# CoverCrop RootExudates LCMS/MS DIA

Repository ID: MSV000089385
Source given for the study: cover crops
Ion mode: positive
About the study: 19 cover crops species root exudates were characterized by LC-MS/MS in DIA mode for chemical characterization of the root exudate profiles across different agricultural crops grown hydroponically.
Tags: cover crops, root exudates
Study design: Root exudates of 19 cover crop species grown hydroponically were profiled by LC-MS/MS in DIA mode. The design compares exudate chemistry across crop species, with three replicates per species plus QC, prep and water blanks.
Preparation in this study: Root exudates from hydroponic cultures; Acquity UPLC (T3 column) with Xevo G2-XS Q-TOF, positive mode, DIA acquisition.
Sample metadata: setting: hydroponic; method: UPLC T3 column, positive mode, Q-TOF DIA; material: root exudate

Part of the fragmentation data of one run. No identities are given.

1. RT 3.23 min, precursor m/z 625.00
84.9602	12%
86.0967	46%
91.0547	9%
112.0399	11%
112.1126	14%
115.0545	9%
116.0704	17%
120.0808	15%
129.1031	8%
136.0628	13%
136.0753	11%
140.0502	32%
167.0610	100%
168.0652	16%
169.0759	22%
201.0479	14%
201.1254	8%
213.1237	17%
279.0939	15%
323.1966	34%
324.1975	11%
376.1984	11%
380.2148	12%
392.2141	18%
393.2451	13%
540.2445	27%
541.2494	9%
558.2547	21%

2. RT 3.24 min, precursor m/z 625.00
84.9599	11%
86.0967	40%
112.0403	17%
112.1124	11%
115.0545	9%
116.0704	15%
120.0811	14%
127.0422	10%
136.0626	14%
136.0735	13%
140.0501	31%
167.0607	100%
168.0652	16%
169.0753	22%
185.0719	10%
187.1085	9%
201.0463	12%
213.1240	15%
279.0942	15%
323.1964	30%
324.1967	9%
376.1963	11%
380.2148	10%
389.1761	10%
392.2140	17%
393.2454	13%
540.2449	20%
558.2543	17%

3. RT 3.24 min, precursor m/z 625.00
84.9598	14%
86.0967	46%
112.0400	24%
112.1126	14%
115.0537	11%
116.0703	19%
120.0812	15%
127.0402	15%
129.1030	12%
136.0686	32%
140.0499	31%
167.0608	100%
168.0647	17%
169.0761	29%
187.1079	10%
201.0468	14%
213.1238	19%
279.0930	17%
323.1963	30%
376.1975	16%
380.2150	10%
389.1792	11%
392.2147	17%
393.2461	18%
445.1219	14%
459.1968	10%
540.2439	22%
558.2547	16%

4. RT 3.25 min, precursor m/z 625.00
84.9602	20%
86.0968	74%
112.0398	32%
112.1125	20%
115.0536	16%
116.0708	28%
120.0811	21%
127.0404	28%
129.1027	17%
136.0621	22%
136.0751	19%
140.0500	31%
167.0608	100%
168.0661	19%
169.0761	40%
187.1077	15%
201.0475	21%
213.1233	26%
279.0936	24%
323.1965	38%
376.1970	24%
380.2157	19%
389.1770	18%
392.2142	21%
393.2447	29%
445.1222	24%
540.2447	20%
558.2543	18%

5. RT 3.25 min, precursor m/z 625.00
84.9599	21%
86.0967	100%
112.0402	25%
112.1131	25%
115.0540	19%
116.0701	28%
120.0806	26%
127.0407	30%
129.1027	22%
136.0636	37%
140.0495	20%
167.0607	65%
168.0660	16%
169.0763	44%
184.0728	19%
187.1079	19%
201.0471	28%
213.1228	29%
245.1854	16%
279.0935	29%
323.1959	37%
376.1979	34%
380.2141	24%
389.1763	23%
392.2139	26%
393.2455	39%
445.1229	29%
540.2437	19%

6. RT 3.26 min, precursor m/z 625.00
84.9600	16%
86.0966	100%
91.0546	11%
104.1079	11%
112.1125	17%
115.0545	14%
116.0710	20%
120.0806	17%
127.0418	17%
129.1020	11%
136.0653	35%
167.0614	28%
169.0765	34%
184.0741	20%
187.1085	11%
201.0469	19%
201.1232	11%
213.1233	19%
245.1858	20%
279.0938	22%
323.1960	27%
376.1967	31%
377.1905	16%
380.2137	15%
389.1773	16%
392.2141	21%
393.2455	29%
445.1231	11%

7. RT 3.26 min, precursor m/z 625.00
70.0659	9%
84.9600	14%
86.0967	100%
104.1076	10%
112.1122	17%
115.0544	13%
116.0705	18%
120.0814	16%
129.1021	9%
133.0627	9%
136.0634	32%
164.1066	11%
167.0620	17%
169.0764	36%
184.0741	20%
187.1082	12%
201.0467	18%
201.1233	11%
213.1233	20%
245.1853	22%
279.0935	20%
323.1969	30%
376.1973	36%
380.2150	13%
389.1772	13%
392.2139	15%
393.2459	29%
450.2335	13%

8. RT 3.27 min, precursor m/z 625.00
84.9603	16%
86.0968	100%
91.0547	12%
112.1125	18%
115.0540	19%
116.0711	22%
120.0812	18%
128.0693	11%
136.0641	41%
164.1069	15%
167.0621	13%
168.0676	11%
169.0761	51%
184.0735	15%
187.1079	13%
201.0469	18%
201.1240	14%
213.1237	24%
245.1869	22%
279.0938	22%
323.1970	40%
324.1956	11%
376.1979	47%
380.2148	12%
389.1791	17%
392.2132	11%
393.2462	35%
450.2339	18%

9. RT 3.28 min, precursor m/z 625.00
84.9599	22%
86.0969	100%
91.0547	17%
112.1123	25%
115.0543	28%
116.0701	27%
120.0812	25%
133.0629	16%
136.0639	49%
143.1187	16%
164.1077	21%
168.0690	16%
169.0764	75%
187.1083	20%
201.0471	24%
201.1242	18%
213.1240	33%
245.1863	17%
273.1803	15%
279.0939	30%
323.1970	68%
324.1962	20%
376.1985	60%
377.1795	15%
389.1774	21%
393.2467	86%
394.2483	16%
450.2349	31%

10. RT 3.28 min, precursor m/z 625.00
70.0658	10%
84.9599	14%
86.0966	47%
91.0545	10%
112.1122	15%
115.0546	18%
116.0700	20%
120.0809	17%
121.0300	10%
136.0647	34%
143.1179	13%
164.1066	17%
166.0877	10%
169.0762	45%
187.1080	15%
201.0473	15%
213.1243	23%
279.0947	21%
323.1966	48%
324.1975	15%
363.1635	10%
371.2175	10%
376.1975	34%
389.1770	13%
393.2470	100%
394.2500	20%
450.2346	24%
603.3110	11%

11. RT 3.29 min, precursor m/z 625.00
84.9604	13%
86.0970	32%
91.0550	9%
112.1124	14%
115.0543	13%
116.0705	14%
120.0811	16%
121.0286	9%
136.0627	21%
164.1068	15%
169.0766	30%
187.1084	12%
201.0473	14%
201.1248	11%
213.1235	17%
230.1395	9%
279.0935	17%
323.1966	42%
324.1967	13%
363.1615	9%
371.2185	9%
376.1970	20%
377.1808	9%
389.1782	12%
393.2471	100%
394.2489	20%
450.2352	19%
603.3094	12%

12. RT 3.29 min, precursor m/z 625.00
84.9598	15%
86.0965	40%
112.1125	20%
115.0542	16%
116.0702	20%
120.0808	19%
121.0302	14%
136.0643	29%
164.1073	19%
169.0762	32%
187.1080	16%
201.0475	18%
213.1235	22%
230.1394	12%
279.0940	21%
323.1961	55%
324.2002	13%
353.2071	12%
363.1634	16%
368.1817	12%
371.2165	12%
376.1974	15%
389.1779	18%
393.2467	100%
394.2497	21%
411.1632	16%
450.2340	19%
603.3113	21%

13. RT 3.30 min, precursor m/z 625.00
84.9601	26%
86.0965	64%
112.1123	29%
115.0545	25%
116.0704	27%
120.0805	28%
136.0630	36%
164.1071	29%
169.0764	60%
187.1076	37%
201.0473	27%
201.1235	20%
213.1239	38%
230.1383	23%
247.1302	19%
279.0936	30%
323.1966	100%
324.1988	22%
353.2064	21%
363.1644	28%
368.1790	20%
371.2190	25%
389.1772	30%
393.2467	88%
394.2491	21%
411.1636	27%
603.3106	59%
604.3131	19%

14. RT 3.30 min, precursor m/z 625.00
84.9599	21%
86.0966	48%
112.1122	20%
115.0537	19%
116.0705	21%
120.0812	26%
121.0295	16%
136.0650	35%
164.1071	31%
169.0768	54%
187.1081	40%
201.0474	24%
201.1227	22%
210.1132	18%
213.1236	32%
230.1398	19%
279.0939	27%
323.1968	100%
324.1987	22%
353.2056	21%
363.1625	26%
368.1795	18%
371.2185	23%
389.1779	22%
393.2454	33%
411.1635	17%
603.3113	85%
604.3150	25%

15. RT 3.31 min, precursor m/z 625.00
84.9601	17%
86.0968	38%
112.1124	20%
115.0539	14%
116.0704	17%
120.0812	21%
121.0294	17%
136.0639	30%
164.1069	29%
169.0761	35%
187.1080	39%
201.0465	19%
201.1239	14%
210.1142	20%
213.1235	25%
230.1379	18%
279.0936	21%
323.1967	100%
324.1994	21%
349.1836	19%
353.2079	20%
363.1628	24%
368.1808	14%
371.2166	21%
389.1773	15%
603.3103	66%
604.3138	21%
605.1486	27%

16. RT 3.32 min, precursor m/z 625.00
84.9598	15%
86.0967	36%
112.1130	17%
116.0704	15%
120.0813	20%
121.0297	19%
136.0651	30%
147.0448	13%
164.1073	29%
169.0770	18%
187.1081	27%
201.0475	16%
201.1230	15%
204.9809	13%
210.1128	17%
213.1235	23%
230.1392	17%
279.0934	16%
323.1970	100%
324.1991	21%
349.1836	29%
353.2066	19%
363.1635	24%
368.1789	13%
371.2175	22%
603.3109	41%
605.1475	43%
606.1506	12%

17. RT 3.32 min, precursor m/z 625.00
84.9598	15%
86.0970	36%
91.0544	14%
112.1126	19%
116.0703	18%
120.0811	22%
121.0297	21%
136.0641	31%
164.1068	27%
187.1080	19%
201.0470	17%
201.1228	19%
204.9808	23%
210.1129	18%
213.1232	27%
230.1380	18%
279.0934	20%
323.1966	100%
324.1985	21%
349.1831	48%
353.2069	18%
357.0189	19%
357.1564	14%
363.1637	34%
371.2171	23%
385.9725	17%
603.3103	23%
605.1467	49%

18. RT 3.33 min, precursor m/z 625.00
84.9598	18%
86.0968	41%
107.0505	15%
112.1124	20%
116.0710	18%
120.0814	26%
121.0297	24%
136.0651	36%
149.0231	14%
164.1077	29%
201.0475	17%
201.1239	22%
204.9812	29%
210.1134	18%
213.1237	28%
230.1391	16%
279.0938	20%
323.1966	100%
324.1989	21%
349.1836	82%
350.1851	17%
353.2073	20%
357.0190	27%
363.1630	43%
371.2180	25%
385.9718	23%
392.2156	15%
605.1479	35%

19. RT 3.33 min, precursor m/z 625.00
84.9601	14%
86.0968	37%
112.1126	17%
116.0712	17%
120.0807	19%
121.0295	15%
136.0637	26%
149.0235	13%
164.1072	20%
201.0471	16%
201.1233	16%
204.9807	22%
210.1123	13%
213.1241	23%
247.1308	13%
279.0945	20%
323.1966	71%
324.1995	16%
349.1836	100%
350.1865	18%
353.2074	14%
357.0193	20%
363.1632	39%
371.2187	18%
385.9721	19%
392.2162	16%
508.1440	13%
605.1501	15%

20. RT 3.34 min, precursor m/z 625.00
84.9600	12%
86.0970	27%
107.0500	9%
112.1127	12%
116.0705	12%
120.0812	15%
121.0293	9%
136.0618	13%
136.0726	8%
149.0235	8%
152.0579	10%
164.1075	12%
172.1123	8%
201.0464	13%
201.1237	10%
204.9812	11%
213.1237	14%
247.1298	9%
279.0937	15%
323.1967	38%
324.1985	8%
349.1832	100%
350.1867	18%
357.0194	9%
363.1628	25%
371.2167	10%
392.2148	10%
508.1457	8%

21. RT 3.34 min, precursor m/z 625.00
70.0656	7%
84.9599	8%
86.0968	21%
91.0546	6%
107.0500	7%
112.1122	10%
116.0704	10%
120.0813	13%
121.0295	9%
136.0642	13%
143.1186	6%
152.0574	8%
164.1077	7%
172.1115	6%
201.0470	10%
201.1253	6%
213.1236	12%
215.1388	6%
247.1304	6%
279.0940	12%
323.1964	24%
324.1970	6%
349.1836	100%
350.1868	17%
351.1896	6%
363.1629	17%
371.2189	7%
392.2156	6%

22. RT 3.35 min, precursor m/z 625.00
70.0653	4%
84.9596	8%
86.0967	17%
91.0545	5%
107.0495	6%
112.1125	8%
116.0700	8%
120.0811	10%
121.0293	7%
133.0620	5%
136.0621	8%
136.0736	5%
143.1186	4%
152.0536	5%
164.1085	4%
201.0473	8%
201.1237	6%
213.1235	10%
215.1387	5%
279.0935	9%
323.1964	17%
349.1833	100%
350.1872	16%
357.1814	6%
363.1626	13%
365.1546	4%
371.2179	5%
465.2689	5%

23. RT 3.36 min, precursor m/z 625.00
70.0658	5%
84.9600	7%
86.0968	15%
91.0548	4%
107.0503	7%
112.1127	7%
116.0709	8%
120.0813	11%
121.0298	7%
136.0609	5%
136.0706	6%
152.0595	4%
201.0468	7%
201.1235	5%
213.1240	9%
215.1380	5%
279.0941	9%
323.1969	12%
349.1841	100%
350.1880	16%
357.1819	5%
363.1642	10%
365.1589	5%
465.2691	4%
619.1656	4%

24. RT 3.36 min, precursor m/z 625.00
84.9600	7%
86.0970	15%
91.0547	4%
107.0496	6%
112.1121	6%
116.0710	8%
120.0810	10%
121.0290	8%
136.0620	7%
152.0559	4%
201.0475	6%
203.1393	4%
213.1241	8%
279.0950	9%
323.1966	10%
349.1838	100%
350.1869	16%
357.1820	6%
363.1633	10%
365.1588	5%

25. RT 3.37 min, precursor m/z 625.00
84.9601	6%
86.0970	13%
107.0498	6%
112.1128	6%
116.0708	7%
120.0811	9%
121.0284	5%
136.0648	10%
201.0474	6%
201.1234	4%
203.1389	4%
213.1238	7%
245.1372	4%
279.0935	7%
323.1969	7%
349.1836	100%
350.1872	15%
357.1803	6%
363.1629	11%
365.1570	4%

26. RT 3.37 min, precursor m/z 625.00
84.9600	6%
86.0969	12%
107.0504	6%
112.1124	5%
116.0704	7%
120.0810	10%
121.0291	5%
136.0640	9%
201.0462	5%
201.1245	4%
203.1392	4%
213.1241	7%
245.1367	4%
279.0943	7%
323.1978	5%
349.1837	100%
350.1872	17%
357.1810	5%
363.1632	10%
365.1591	4%

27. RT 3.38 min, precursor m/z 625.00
84.9601	6%
86.0966	11%
107.0499	4%
112.1122	5%
116.0704	7%
120.0809	9%
121.0292	4%
136.0635	8%
201.0470	6%
201.1242	5%
203.1395	5%
213.1232	7%
279.0937	8%
349.1835	100%
350.1867	16%
363.1632	10%
365.1583	5%

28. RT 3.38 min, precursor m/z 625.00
84.9600	6%
86.0969	11%
107.0494	4%
112.1122	5%
116.0705	7%
120.0805	11%
121.0294	4%
136.0625	6%
201.0478	6%
203.1394	5%
213.1233	6%
279.0940	7%
349.1834	100%
350.1872	16%
363.1637	11%
365.1573	4%
377.1440	6%

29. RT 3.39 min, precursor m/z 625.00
84.9600	5%
86.0969	9%
107.0499	4%
112.1125	6%
116.0705	8%
120.0811	10%
121.0293	5%
136.0663	10%
201.0482	5%
203.1394	5%
213.1236	6%
279.0941	7%
305.1576	4%
349.1835	100%
350.1870	16%
363.1635	14%
365.1582	4%
377.1443	6%

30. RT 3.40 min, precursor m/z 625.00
84.9598	4%
86.0965	8%
107.0504	4%
112.1124	4%
116.0706	6%
120.0814	9%
136.0639	7%
201.0480	5%
213.1230	6%
279.0934	7%
305.1577	6%
349.1833	100%
350.1865	16%
363.1631	19%
365.1577	4%
377.1438	6%
